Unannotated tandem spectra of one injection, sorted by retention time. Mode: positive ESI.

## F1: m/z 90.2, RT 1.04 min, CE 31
|mz|Abundance (%)|
|:-:|:-:|
|72.1|100|
|61.9|58|
|61.0|20|
|73.1|5|

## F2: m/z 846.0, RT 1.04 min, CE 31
|mz|Abundance (%)|
|:-:|:-:|
|828.8|100|
|486.7|64|
|648.6|52|
|811.2|51|
|666.9|45|
|810.3|29|
|649.2|17|
|413.9|15|
|454.9|13|
|771.8|13|

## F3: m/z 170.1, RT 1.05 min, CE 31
|mz|Abundance (%)|
|:-:|:-:|
|124.1|100|
|153.0|27|

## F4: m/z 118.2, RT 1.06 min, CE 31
|mz|Abundance (%)|
|:-:|:-:|
|72.1|100|

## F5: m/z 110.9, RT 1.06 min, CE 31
|mz|Abundance (%)|
|:-:|:-:|
|83.1|100|
|93.2|48|
|103.2|35|
|111.2|28|
|84.2|25|
|82.2|25|
|69.2|21|
|68.3|6|
|94.2|5|
|56.1|4|

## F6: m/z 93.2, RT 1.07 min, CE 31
|mz|Abundance (%)|
|:-:|:-:|
|75.0|100|
|57.2|12|

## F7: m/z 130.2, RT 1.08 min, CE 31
|mz|Abundance (%)|
|:-:|:-:|
|84.1|100|

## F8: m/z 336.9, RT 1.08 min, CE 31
|mz|Abundance (%)|
|:-:|:-:|
|169.2|100|

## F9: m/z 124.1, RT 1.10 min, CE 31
|mz|Abundance (%)|
|:-:|:-:|
|124.0|100|
|106.2|8|
|95.2|5|
|81.0|5|
|97.1|3|
|107.2|3|
|95.9|2|
|82.4|1|
|57.1|1|
|80.1|1|

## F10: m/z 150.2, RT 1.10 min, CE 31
|mz|Abundance (%)|
|:-:|:-:|
|133.0|100|
|104.1|31|

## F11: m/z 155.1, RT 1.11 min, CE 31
|mz|Abundance (%)|
|:-:|:-:|
|137.1|100|
|138.1|87|
|109.1|29|
|108.1|29|
|107.1|9|
|136.2|8|

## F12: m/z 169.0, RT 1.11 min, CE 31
|mz|Abundance (%)|
|:-:|:-:|
|141.0|100|
|152.0|26|
|151.1|18|
|142.1|6|
|126.1|5|
|169.1|3|
|123.3|2|
|124.2|2|
|153.0|2|

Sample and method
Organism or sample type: Rattus norvegicus
MS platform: Thermo Q Exactive Orbitrap
Material: brain tissue
Method: positive mode, reversed phase C18-PFP
Run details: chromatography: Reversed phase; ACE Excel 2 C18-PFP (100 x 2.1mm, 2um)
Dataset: Cocaine administration and withdrawal
Repository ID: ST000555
